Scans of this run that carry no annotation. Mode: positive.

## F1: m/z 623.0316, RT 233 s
331.953 <116>, 393.971 <224>, 413.979 <123>, 455.988 <201>, 475.992 <272>, 477.990 <405>, 540.006 <999>, 541.007 <121>, 558.017 <339>, 623.033 <861>

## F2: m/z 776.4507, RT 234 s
337.251 <155>, 338.255 <43>, 462.265 <999>, 463.269 <299>, 464.267 <94>, 480.276 <420>, 481.280 <129>, 498.286 <268>, 499.290 <85>, 516.297 <106>

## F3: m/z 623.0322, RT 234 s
393.969 <244>, 413.976 <159>, 415.974 <170>, 455.988 <242>, 475.994 <254>, 477.989 <399>, 540.005 <999>, 541.009 <143>, 558.017 <320>, 623.030 <900>

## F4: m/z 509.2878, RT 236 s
126.023 <468>, 144.103 <163>, 177.164 <166>, 195.176 <151>, 259.185 <440>, 297.204 <171>, 330.164 <175>, 384.272 <999>, 385.276 <269>, 509.283 <509>

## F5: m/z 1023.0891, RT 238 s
462.268 <426>, 463.267 <148>, 480.279 <429>, 481.279 <136>, 498.288 <999>, 499.292 <274>, 500.295 <93>, 516.301 <240>, 517.302 <84>, 1013.571 <83>

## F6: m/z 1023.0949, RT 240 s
462.268 <463>, 463.271 <133>, 480.277 <527>, 481.276 <126>, 498.288 <999>, 499.291 <374>, 500.291 <82>, 516.297 <295>, 517.302 <108>, 1013.583 <86>

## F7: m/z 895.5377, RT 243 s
256.156 <85>, 337.251 <204>, 362.236 <329>, 379.220 <69>, 462.268 <999>, 463.275 <299>, 464.272 <78>, 480.276 <235>, 481.278 <97>, 498.290 <135>

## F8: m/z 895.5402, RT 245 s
126.024 <68>, 337.253 <170>, 338.258 <76>, 362.234 <271>, 462.266 <999>, 463.268 <306>, 464.271 <91>, 480.274 <205>, 481.276 <104>, 498.289 <116>

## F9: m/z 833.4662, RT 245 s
164.041 <143>, 227.182 <74>, 337.251 <305>, 338.249 <53>, 462.265 <999>, 463.267 <268>, 464.267 <113>, 480.278 <129>, 481.282 <54>, 498.278 <56>

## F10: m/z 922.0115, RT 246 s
337.251 <28>, 462.269 <255>, 463.255 <43>, 464.282 <23>, 480.280 <137>, 481.284 <24>, 498.286 <72>, 516.307 <84>, 517.301 <26>, 922.015 <999>

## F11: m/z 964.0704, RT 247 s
362.237 <202>, 462.266 <999>, 463.265 <222>, 464.279 <109>, 480.278 <596>, 481.277 <237>, 498.289 <743>, 499.290 <216>, 516.293 <470>, 517.301 <125>

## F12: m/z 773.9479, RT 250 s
337.252 <163>, 338.255 <44>, 462.266 <999>, 463.270 <297>, 464.267 <82>, 480.276 <442>, 481.280 <139>, 498.287 <285>, 499.291 <83>, 516.297 <105>

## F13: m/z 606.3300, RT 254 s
166.091 <98>, 168.102 <30>, 291.167 <23>, 357.165 <49>, 358.174 <999>, 359.180 <414>, 360.183 <75>, 481.246 <134>, 482.251 <74>, 606.329 <592>

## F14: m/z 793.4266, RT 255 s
337.253 <197>, 462.264 <999>, 463.269 <316>, 480.279 <389>, 481.273 <139>, 498.290 <224>, 516.294 <141>, 520.267 <137>, 538.281 <572>, 539.285 <149>

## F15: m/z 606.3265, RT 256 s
165.097 <44>, 166.090 <134>, 357.168 <65>, 358.174 <999>, 359.177 <394>, 360.190 <85>, 462.272 <38>, 481.248 <110>, 482.253 <87>, 606.326 <481>

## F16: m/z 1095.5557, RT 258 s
462.266 <502>, 480.279 <411>, 498.288 <391>, 500.286 <522>, 518.293 <787>, 520.303 <658>, 536.304 <999>, 537.311 <433>, 538.313 <447>, 594.310 <579>

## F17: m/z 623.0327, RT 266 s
393.971 <193>, 413.977 <143>, 415.971 <128>, 455.986 <203>, 475.994 <217>, 477.989 <356>, 540.007 <978>, 541.009 <120>, 558.017 <339>, 623.032 <999>

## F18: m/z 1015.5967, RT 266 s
462.265 <787>, 463.268 <223>, 464.281 <999>, 465.286 <345>, 466.283 <110>, 480.276 <327>, 482.292 <221>, 498.288 <186>, 500.302 <170>, 522.286 <139>

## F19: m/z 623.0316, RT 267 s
393.971 <216>, 413.977 <158>, 415.971 <138>, 455.988 <212>, 475.992 <231>, 477.989 <436>, 540.007 <999>, 541.009 <139>, 558.018 <318>, 623.033 <916>

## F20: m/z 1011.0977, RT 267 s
462.264 <227>, 464.281 <999>, 465.285 <322>, 480.278 <195>, 482.292 <516>, 498.287 <232>, 500.304 <841>, 501.310 <251>, 522.286 <554>, 523.288 <180>

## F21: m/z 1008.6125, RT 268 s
464.281 <999>, 465.286 <309>, 482.291 <554>, 483.292 <140>, 500.304 <919>, 501.307 <288>, 522.285 <561>, 523.286 <177>, 999.604 <205>, 1000.610 <131>

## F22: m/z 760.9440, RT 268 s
397.269 <71>, 462.268 <110>, 464.281 <999>, 465.286 <321>, 482.290 <202>, 486.261 <89>, 500.301 <136>, 504.274 <232>, 522.283 <666>, 523.291 <200>

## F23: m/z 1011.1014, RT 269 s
462.267 <216>, 464.281 <999>, 465.285 <276>, 482.291 <556>, 498.287 <182>, 500.303 <992>, 501.306 <269>, 522.286 <604>, 523.287 <182>, 999.606 <195>

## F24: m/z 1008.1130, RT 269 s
464.281 <944>, 465.283 <371>, 466.282 <143>, 482.293 <569>, 483.296 <190>, 500.301 <999>, 501.307 <292>, 522.285 <565>, 523.288 <151>, 999.605 <236>

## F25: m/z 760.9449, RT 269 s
397.267 <71>, 464.281 <999>, 465.284 <287>, 466.286 <80>, 482.295 <155>, 486.259 <96>, 500.306 <137>, 504.273 <216>, 522.284 <633>, 523.288 <215>

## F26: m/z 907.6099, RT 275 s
337.252 <118>, 354.277 <519>, 355.280 <130>, 372.288 <334>, 390.299 <91>, 408.308 <165>, 464.281 <999>, 465.285 <301>, 482.293 <170>, 500.303 <155>

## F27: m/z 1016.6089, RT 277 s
462.266 <412>, 463.269 <124>, 464.281 <999>, 465.284 <303>, 466.281 <90>, 480.276 <144>, 482.290 <256>, 498.285 <90>, 500.302 <270>, 522.285 <180>

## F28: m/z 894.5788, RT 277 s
215.179 <15>, 339.266 <59>, 340.268 <23>, 464.281 <999>, 465.283 <287>, 466.283 <85>, 482.293 <160>, 483.294 <37>, 500.302 <114>, 501.309 <33>

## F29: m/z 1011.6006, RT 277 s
462.268 <221>, 464.282 <999>, 465.282 <278>, 480.277 <189>, 482.292 <537>, 498.286 <195>, 500.303 <989>, 501.305 <293>, 522.286 <402>, 999.607 <180>

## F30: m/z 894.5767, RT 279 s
149.131 <37>, 339.271 <88>, 401.209 <51>, 464.282 <999>, 465.285 <286>, 466.242 <46>, 466.284 <121>, 482.291 <117>, 483.297 <87>, 500.298 <138>

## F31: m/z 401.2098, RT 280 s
111.028 <153>, 140.144 <117>, 180.176 <180>, 194.192 <494>, 209.136 <800>, 210.140 <129>, 240.195 <999>, 241.203 <158>, 298.185 <436>, 401.208 <460>

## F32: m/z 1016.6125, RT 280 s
462.267 <423>, 463.271 <112>, 464.281 <999>, 465.284 <308>, 480.277 <173>, 482.291 <253>, 498.288 <99>, 500.302 <304>, 501.306 <91>, 522.285 <188>

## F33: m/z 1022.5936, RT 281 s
397.273 <111>, 464.281 <585>, 465.286 <252>, 482.292 <147>, 500.303 <160>, 504.276 <306>, 505.279 <92>, 522.285 <999>, 523.289 <295>, 524.290 <89>

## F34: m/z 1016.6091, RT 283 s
462.266 <400>, 463.271 <107>, 464.281 <999>, 465.284 <283>, 480.278 <165>, 482.291 <250>, 498.288 <92>, 500.303 <265>, 501.306 <85>, 522.286 <192>

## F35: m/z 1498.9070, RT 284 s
464.287 <194>, 465.286 <63>, 482.290 <258>, 500.302 <999>, 501.305 <251>, 502.308 <168>, 556.325 <93>, 999.603 <787>, 1000.607 <452>, 1001.603 <189>

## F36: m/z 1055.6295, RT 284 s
377.282 <64>, 502.297 <999>, 503.301 <328>, 504.299 <102>, 520.308 <375>, 521.310 <134>, 538.318 <478>, 539.320 <161>, 556.329 <425>, 557.332 <126>

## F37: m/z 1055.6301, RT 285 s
502.297 <999>, 503.299 <336>, 504.310 <315>, 520.308 <367>, 521.312 <112>, 522.319 <180>, 538.319 <440>, 539.321 <147>, 556.330 <358>, 557.332 <109>

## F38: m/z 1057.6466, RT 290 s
464.280 <149>, 502.296 <148>, 504.312 <999>, 505.315 <311>, 506.314 <108>, 520.307 <75>, 522.324 <561>, 523.328 <174>, 540.334 <189>, 558.343 <86>

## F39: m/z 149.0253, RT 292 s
111.044 <75>, 120.989 <31>, 121.032 <868>, 122.034 <107>, 149.024 <999>

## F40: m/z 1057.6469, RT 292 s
464.281 <134>, 502.299 <146>, 504.312 <999>, 505.314 <345>, 506.315 <82>, 522.322 <613>, 523.323 <206>, 540.332 <178>, 541.336 <67>, 558.347 <89>

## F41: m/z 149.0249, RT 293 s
97.030 <22>, 107.078 <18>, 109.032 <44>, 111.049 <95>, 115.011 <17>, 120.978 <19>, 121.031 <901>, 122.036 <145>, 149.026 <999>

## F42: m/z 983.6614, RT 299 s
345.220 <439>, 462.267 <316>, 502.294 <444>, 504.315 <999>, 505.314 <283>, 520.309 <316>, 522.320 <822>, 523.323 <260>, 538.315 <360>, 540.337 <378>

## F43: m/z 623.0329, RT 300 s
393.968 <241>, 413.981 <189>, 415.971 <172>, 455.989 <234>, 475.993 <234>, 477.990 <388>, 540.004 <999>, 541.010 <157>, 558.015 <387>, 623.031 <964>

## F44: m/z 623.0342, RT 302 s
393.972 <241>, 413.978 <146>, 415.974 <133>, 455.985 <225>, 475.992 <236>, 477.991 <321>, 540.007 <959>, 541.004 <141>, 558.018 <323>, 623.031 <999>

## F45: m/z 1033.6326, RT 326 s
184.074 <340>, 365.316 <249>, 383.328 <744>, 384.333 <308>, 401.339 <378>, 462.266 <507>, 463.283 <924>, 464.287 <479>, 481.296 <999>, 482.296 <358>

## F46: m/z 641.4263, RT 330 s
137.132 <135>, 165.094 <999>, 184.072 <214>, 203.105 <132>, 205.125 <374>, 220.038 <141>, 231.136 <226>, 337.273 <974>, 338.268 <160>, 425.339 <255>

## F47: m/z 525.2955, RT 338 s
148.002 <72>, 184.074 <534>, 185.075 <111>, 186.079 <109>, 243.010 <53>, 301.117 <147>, 395.234 <147>, 423.226 <46>, 507.284 <47>, 525.292 <999>

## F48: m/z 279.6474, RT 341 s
112.990 <139>, 125.003 <273>, 149.025 <602>, 167.025 <112>, 181.028 <306>, 184.075 <999>, 216.979 <254>, 240.099 <686>, 241.094 <132>, 242.093 <97>

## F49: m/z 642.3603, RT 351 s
122.063 <85>, 140.073 <87>, 152.072 <142>, 188.093 <359>, 206.101 <92>, 220.036 <111>, 294.073 <72>, 339.287 <999>, 340.290 <217>, 558.316 <138>

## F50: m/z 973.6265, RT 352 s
104.109 <302>, 184.074 <470>, 459.245 <363>, 460.251 <92>, 496.337 <537>, 497.339 <153>, 518.319 <999>, 519.321 <294>, 520.335 <543>, 521.340 <208>

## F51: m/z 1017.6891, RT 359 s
104.110 <180>, 184.074 <999>, 496.335 <726>, 497.340 <177>, 502.285 <46>, 520.336 <52>, 522.355 <637>, 523.353 <152>, 524.365 <46>, 1017.680 <80>

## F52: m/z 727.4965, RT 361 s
95.088 <69>, 104.110 <80>, 109.106 <86>, 123.119 <56>, 126.024 <999>, 165.166 <67>, 184.074 <420>, 221.230 <64>, 364.251 <368>, 365.257 <65>

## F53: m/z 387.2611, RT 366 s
146.062 <90>, 148.006 <374>, 173.072 <183>, 219.077 <240>, 261.121 <86>, 285.195 <999>, 286.201 <149>, 345.216 <539>, 346.217 <90>, 387.261 <209>

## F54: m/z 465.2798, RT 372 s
99.049 <89>, 126.025 <99>, 184.072 <999>, 185.072 <115>, 203.181 <97>, 287.224 <94>, 292.299 <416>, 327.299 <107>, 420.200 <120>, 465.277 <695>

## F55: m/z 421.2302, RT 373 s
146.982 <489>, 148.008 <119>, 184.073 <964>, 185.080 <151>, 203.044 <286>, 221.056 <675>, 257.226 <142>, 321.106 <137>, 321.144 <999>, 322.141 <156>

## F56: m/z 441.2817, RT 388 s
111.123 <57>, 121.100 <65>, 124.995 <177>, 137.049 <96>, 157.112 <63>, 165.094 <66>, 184.074 <999>, 185.066 <80>, 212.946 <65>, 332.224 <53>

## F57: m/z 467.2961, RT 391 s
98.986 <36>, 155.011 <60>, 184.074 <321>, 294.314 <999>, 295.315 <282>, 312.327 <152>, 313.324 <40>, 392.292 <47>, 448.316 <44>, 467.295 <421>

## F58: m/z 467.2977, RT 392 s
155.011 <57>, 184.076 <410>, 185.077 <39>, 294.315 <999>, 295.319 <334>, 312.326 <213>, 313.326 <84>, 392.292 <46>, 448.312 <41>, 467.295 <821>

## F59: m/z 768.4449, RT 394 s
184.074 <999>, 518.361 <105>, 528.348 <194>, 603.383 <217>, 604.372 <117>, 621.393 <204>, 622.391 <90>, 639.393 <196>, 693.409 <163>, 768.449 <100>

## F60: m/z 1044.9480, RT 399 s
104.108 <44>, 184.072 <179>, 341.302 <60>, 524.364 <98>, 532.966 <999>, 533.970 <149>, 534.963 <775>, 535.961 <97>, 536.950 <107>, 546.347 <61>

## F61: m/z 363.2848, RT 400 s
120.078 <15>, 121.103 <15>, 126.021 <18>, 138.139 <18>, 184.077 <51>, 190.968 <16>, 259.157 <15>, 262.248 <18>, 294.317 <16>, 363.285 <999>

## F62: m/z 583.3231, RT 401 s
98.988 <143>, 109.107 <89>, 155.010 <999>, 184.076 <394>, 267.266 <141>, 341.244 <77>, 341.305 <381>, 342.305 <130>, 363.295 <84>, 581.360 <196>

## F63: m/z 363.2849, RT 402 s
95.089 <58>, 109.103 <44>, 126.022 <119>, 135.116 <50>, 184.074 <118>, 262.231 <45>, 262.254 <63>, 334.999 <81>, 343.243 <40>, 363.284 <999>

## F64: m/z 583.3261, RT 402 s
98.989 <189>, 144.066 <105>, 155.012 <999>, 165.093 <137>, 184.075 <660>, 243.029 <113>, 341.304 <363>, 342.288 <113>, 439.305 <113>, 581.347 <174>

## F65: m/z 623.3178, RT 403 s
165.092 <113>, 184.074 <999>, 283.017 <105>, 322.270 <644>, 323.275 <137>, 341.307 <102>, 393.963 <79>, 477.991 <104>, 540.004 <305>, 558.017 <80>

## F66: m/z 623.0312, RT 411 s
165.092 <999>, 184.076 <454>, 393.970 <247>, 415.967 <161>, 455.987 <220>, 475.995 <196>, 477.985 <290>, 540.004 <904>, 558.016 <345>, 623.035 <763>

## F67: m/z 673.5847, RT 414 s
146.983 <31>, 184.074 <919>, 185.077 <30>, 347.203 <25>, 348.286 <999>, 349.290 <224>, 350.290 <35>, 489.353 <64>, 490.360 <19>, 613.350 <45>

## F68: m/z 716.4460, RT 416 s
146.982 <85>, 184.074 <999>, 264.267 <38>, 373.106 <36>, 533.307 <47>, 533.382 <378>, 534.382 <123>, 657.371 <220>, 658.374 <87>, 716.444 <87>

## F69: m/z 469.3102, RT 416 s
104.110 <35>, 125.006 <78>, 133.105 <34>, 184.073 <430>, 185.076 <39>, 186.074 <45>, 335.192 <33>, 448.247 <64>, 466.227 <41>, 469.312 <999>

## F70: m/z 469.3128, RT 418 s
124.999 <78>, 184.075 <999>, 185.083 <116>, 201.086 <106>, 430.224 <77>, 448.238 <271>, 449.212 <73>, 466.230 <95>, 467.367 <69>, 469.315 <950>

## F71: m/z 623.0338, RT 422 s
184.075 <386>, 331.955 <156>, 393.971 <288>, 415.972 <182>, 455.988 <298>, 475.995 <304>, 477.990 <540>, 540.003 <999>, 558.017 <299>, 623.033 <978>

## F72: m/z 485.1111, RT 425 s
184.074 <951>, 223.065 <94>, 225.053 <140>, 227.041 <125>, 263.045 <71>, 301.059 <212>, 319.106 <150>, 375.171 <140>, 445.248 <80>, 485.110 <999>

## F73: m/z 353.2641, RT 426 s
95.090 <39>, 125.003 <146>, 134.093 <22>, 184.074 <999>, 185.079 <54>, 233.055 <20>, 264.269 <383>, 265.273 <114>, 284.989 <21>, 331.207 <25>

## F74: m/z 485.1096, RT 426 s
184.074 <999>, 185.075 <67>, 225.049 <77>, 227.040 <66>, 263.052 <145>, 301.064 <87>, 319.107 <218>, 375.164 <309>, 445.240 <183>, 485.109 <425>

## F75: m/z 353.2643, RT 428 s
95.095 <27>, 98.989 <39>, 125.001 <109>, 184.074 <999>, 185.077 <112>, 256.269 <35>, 264.268 <491>, 265.269 <84>, 285.012 <35>, 353.267 <46>

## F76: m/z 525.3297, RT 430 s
104.110 <105>, 125.002 <31>, 163.020 <19>, 184.074 <999>, 185.078 <50>, 186.077 <17>, 224.030 <27>, 341.305 <109>, 342.302 <28>, 523.331 <12>

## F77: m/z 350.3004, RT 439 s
104.114 <30>, 125.002 <92>, 178.149 <23>, 184.074 <999>, 185.073 <72>, 256.263 <49>, 264.266 <492>, 265.266 <57>, 350.297 <219>

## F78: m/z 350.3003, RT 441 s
104.105 <27>, 124.999 <93>, 143.016 <37>, 149.030 <21>, 182.778 <24>, 184.073 <999>, 256.269 <39>, 264.266 <432>, 265.277 <102>, 313.177 <22>

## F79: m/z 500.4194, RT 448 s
184.075 <141>, 216.113 <416>, 217.122 <86>, 356.261 <159>, 357.256 <56>, 464.282 <37>, 482.408 <593>, 483.347 <63>, 483.409 <200>, 500.420 <999>

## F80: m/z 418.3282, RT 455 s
107.092 <96>, 109.072 <96>, 126.026 <245>, 135.116 <106>, 155.016 <582>, 163.107 <105>, 184.075 <507>, 221.031 <107>, 251.173 <105>, 418.326 <999>

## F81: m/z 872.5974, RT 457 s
184.075 <577>, 689.531 <999>, 690.535 <444>, 691.539 <92>, 693.462 <59>, 813.523 <741>, 814.526 <328>, 815.534 <99>, 817.463 <50>, 872.600 <482>

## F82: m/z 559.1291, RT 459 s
223.061 <27>, 225.043 <37>, 227.040 <31>, 285.005 <22>, 287.007 <32>, 299.060 <29>, 300.058 <24>, 301.054 <41>, 357.068 <43>, 559.130 <999>

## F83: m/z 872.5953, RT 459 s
184.074 <999>, 185.077 <64>, 689.534 <501>, 690.536 <260>, 691.535 <58>, 693.476 <43>, 813.524 <380>, 814.531 <182>, 815.535 <51>, 872.597 <272>

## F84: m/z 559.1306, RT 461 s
184.072 <38>, 223.063 <34>, 225.048 <74>, 226.047 <32>, 227.040 <46>, 287.002 <49>, 300.058 <42>, 301.056 <68>, 357.066 <68>, 559.131 <999>

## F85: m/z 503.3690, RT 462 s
184.075 <116>, 216.108 <34>, 220.060 <30>, 233.113 <22>, 464.262 <23>, 485.311 <88>, 485.364 <289>, 486.363 <95>, 501.350 <50>, 503.370 <999>

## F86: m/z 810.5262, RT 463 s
146.982 <70>, 184.074 <999>, 627.459 <367>, 628.459 <134>, 629.466 <152>, 631.489 <79>, 751.453 <241>, 752.454 <106>, 753.469 <142>, 810.534 <129>

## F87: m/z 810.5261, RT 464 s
146.985 <76>, 184.075 <999>, 627.457 <447>, 628.461 <174>, 629.471 <149>, 631.492 <66>, 751.453 <278>, 752.456 <100>, 753.464 <112>, 810.527 <140>

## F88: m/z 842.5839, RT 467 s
184.074 <999>, 185.077 <71>, 655.483 <58>, 656.498 <57>, 657.505 <95>, 659.518 <264>, 660.519 <88>, 783.513 <205>, 784.513 <75>, 842.591 <151>

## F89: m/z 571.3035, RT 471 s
126.946 <422>, 184.077 <219>, 467.345 <172>, 468.353 <882>, 469.356 <304>, 489.335 <168>, 490.334 <177>, 507.334 <353>, 524.313 <236>, 571.306 <999>

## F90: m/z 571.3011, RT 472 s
126.946 <278>, 184.077 <170>, 223.073 <240>, 242.018 <180>, 467.349 <310>, 468.353 <999>, 469.358 <316>, 489.328 <215>, 507.340 <322>, 571.303 <858>

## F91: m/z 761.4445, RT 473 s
184.074 <999>, 185.080 <54>, 199.022 <51>, 215.021 <37>, 331.062 <141>, 452.363 <44>, 585.410 <328>, 586.417 <136>, 587.416 <33>, 761.448 <183>

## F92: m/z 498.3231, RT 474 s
107.089 <162>, 184.073 <999>, 206.116 <183>, 246.042 <154>, 260.062 <146>, 274.073 <322>, 288.084 <479>, 302.108 <287>, 316.123 <237>, 330.137 <150>

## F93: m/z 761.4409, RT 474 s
155.035 <29>, 184.074 <999>, 185.078 <99>, 199.022 <32>, 331.060 <79>, 452.370 <37>, 514.461 <32>, 585.419 <216>, 586.416 <110>, 761.435 <151>

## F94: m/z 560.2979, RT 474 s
124.095 <18>, 165.093 <23>, 184.069 <42>, 244.077 <18>, 259.107 <26>, 261.117 <43>, 262.131 <19>, 277.109 <30>, 542.283 <31>, 560.300 <999>

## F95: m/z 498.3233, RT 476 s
164.074 <171>, 165.093 <188>, 184.073 <999>, 192.103 <135>, 246.045 <145>, 260.060 <135>, 274.074 <272>, 288.086 <177>, 302.105 <214>, 316.117 <223>

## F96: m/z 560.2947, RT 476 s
165.094 <51>, 184.047 <22>, 184.075 <53>, 217.089 <19>, 235.094 <30>, 277.128 <26>, 513.398 <28>, 541.365 <28>, 558.413 <21>, 560.298 <999>

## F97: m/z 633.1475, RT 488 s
199.022 <37>, 223.064 <41>, 225.050 <34>, 264.269 <32>, 299.061 <27>, 301.054 <27>, 356.071 <26>, 357.066 <55>, 361.028 <25>, 633.148 <999>

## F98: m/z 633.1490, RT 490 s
199.021 <121>, 225.048 <50>, 264.269 <75>, 285.012 <33>, 299.056 <37>, 301.058 <36>, 356.074 <30>, 361.026 <32>, 630.402 <30>, 633.151 <999>

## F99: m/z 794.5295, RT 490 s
146.984 <44>, 184.074 <999>, 185.079 <48>, 611.464 <447>, 612.467 <175>, 613.478 <137>, 735.456 <196>, 736.463 <70>, 737.469 <71>, 794.532 <81>

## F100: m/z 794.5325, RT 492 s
146.982 <45>, 184.074 <999>, 185.077 <48>, 611.461 <485>, 612.465 <185>, 613.470 <85>, 735.456 <217>, 736.459 <98>, 737.469 <67>, 794.536 <87>

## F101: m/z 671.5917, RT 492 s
124.995 <39>, 146.986 <16>, 184.074 <697>, 236.238 <19>, 237.232 <18>, 347.169 <20>, 347.290 <999>, 348.293 <211>, 349.060 <24>, 349.296 <40>

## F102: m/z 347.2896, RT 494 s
95.091 <35>, 98.982 <49>, 125.002 <133>, 126.005 <34>, 184.074 <999>, 185.063 <64>, 250.250 <504>, 251.248 <87>, 257.273 <37>, 347.291 <73>

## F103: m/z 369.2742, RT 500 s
95.090 <58>, 125.008 <102>, 184.023 <87>, 184.075 <999>, 185.078 <363>, 186.071 <81>, 236.243 <79>, 264.268 <226>, 265.246 <69>, 265.276 <324>

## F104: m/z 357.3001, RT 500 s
109.100 <58>, 125.004 <92>, 184.074 <999>, 185.073 <88>, 236.242 <103>, 237.239 <58>, 264.264 <413>, 265.283 <42>, 284.292 <62>, 355.277 <42>

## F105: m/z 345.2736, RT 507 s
96.089 <49>, 125.003 <156>, 184.076 <999>, 185.073 <35>, 250.250 <487>, 251.234 <48>, 251.253 <76>, 252.255 <34>

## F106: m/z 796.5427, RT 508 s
146.984 <142>, 184.074 <999>, 611.463 <130>, 613.478 <206>, 614.483 <87>, 615.490 <79>, 617.451 <155>, 735.454 <61>, 737.470 <85>, 741.448 <55>

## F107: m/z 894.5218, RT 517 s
146.983 <544>, 184.075 <283>, 621.492 <124>, 643.470 <999>, 644.473 <368>, 767.464 <696>, 768.468 <262>, 769.461 <116>, 826.539 <952>, 827.540 <596>

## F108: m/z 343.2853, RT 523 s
124.977 <64>, 124.999 <309>, 184.074 <999>, 185.078 <124>, 250.242 <101>, 264.267 <680>, 265.271 <141>, 283.215 <58>, 340.350 <53>, 341.359 <202>

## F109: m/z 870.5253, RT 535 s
146.983 <725>, 184.071 <323>, 597.479 <182>, 619.470 <940>, 620.469 <459>, 743.463 <889>, 744.475 <266>, 802.534 <999>, 803.532 <492>, 804.531 <200>

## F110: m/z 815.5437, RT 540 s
146.984 <139>, 184.074 <999>, 631.468 <93>, 645.487 <99>, 743.458 <87>, 755.462 <150>, 769.477 <103>, 802.539 <190>, 803.537 <108>, 815.549 <105>

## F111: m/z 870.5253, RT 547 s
146.984 <519>, 184.077 <340>, 619.464 <899>, 620.468 <322>, 743.385 <126>, 743.458 <663>, 744.461 <345>, 802.422 <121>, 802.536 <999>, 803.547 <461>

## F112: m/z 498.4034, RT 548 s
176.085 <46>, 190.100 <39>, 191.107 <294>, 192.111 <57>, 219.096 <42>, 220.107 <37>, 470.408 <254>, 471.405 <69>, 472.411 <33>, 498.408 <999>

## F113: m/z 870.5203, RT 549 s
146.978 <378>, 184.073 <337>, 597.494 <137>, 619.460 <736>, 620.468 <353>, 743.459 <738>, 744.459 <269>, 802.533 <999>, 803.539 <470>, 804.542 <145>

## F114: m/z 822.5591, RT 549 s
146.985 <422>, 184.074 <999>, 639.493 <702>, 640.500 <355>, 641.502 <278>, 642.515 <127>, 763.490 <380>, 764.492 <152>, 765.499 <194>, 822.557 <142>

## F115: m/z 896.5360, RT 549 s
146.985 <586>, 337.271 <143>, 623.502 <144>, 645.482 <842>, 646.494 <335>, 769.476 <498>, 770.476 <191>, 828.546 <999>, 829.550 <599>, 830.555 <152>

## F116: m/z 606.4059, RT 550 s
507.280 <177>, 534.314 <179>, 548.329 <243>, 549.326 <414>, 576.353 <458>, 577.360 <204>, 581.324 <207>, 591.378 <803>, 592.386 <345>, 606.401 <999>

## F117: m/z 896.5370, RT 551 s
146.982 <576>, 184.072 <323>, 645.488 <949>, 646.486 <371>, 769.484 <774>, 770.484 <443>, 828.466 <206>, 828.549 <999>, 829.515 <244>, 829.571 <402>

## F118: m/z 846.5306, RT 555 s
146.983 <371>, 184.074 <999>, 595.472 <472>, 596.464 <142>, 663.509 <88>, 719.472 <163>, 720.465 <156>, 778.535 <352>, 779.558 <118>, 780.524 <91>

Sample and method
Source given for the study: animalia
Instrument: maXis
Preparation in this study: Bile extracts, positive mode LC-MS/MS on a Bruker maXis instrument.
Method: positive mode LC-MS/MS, maXis
Material: bile
Study: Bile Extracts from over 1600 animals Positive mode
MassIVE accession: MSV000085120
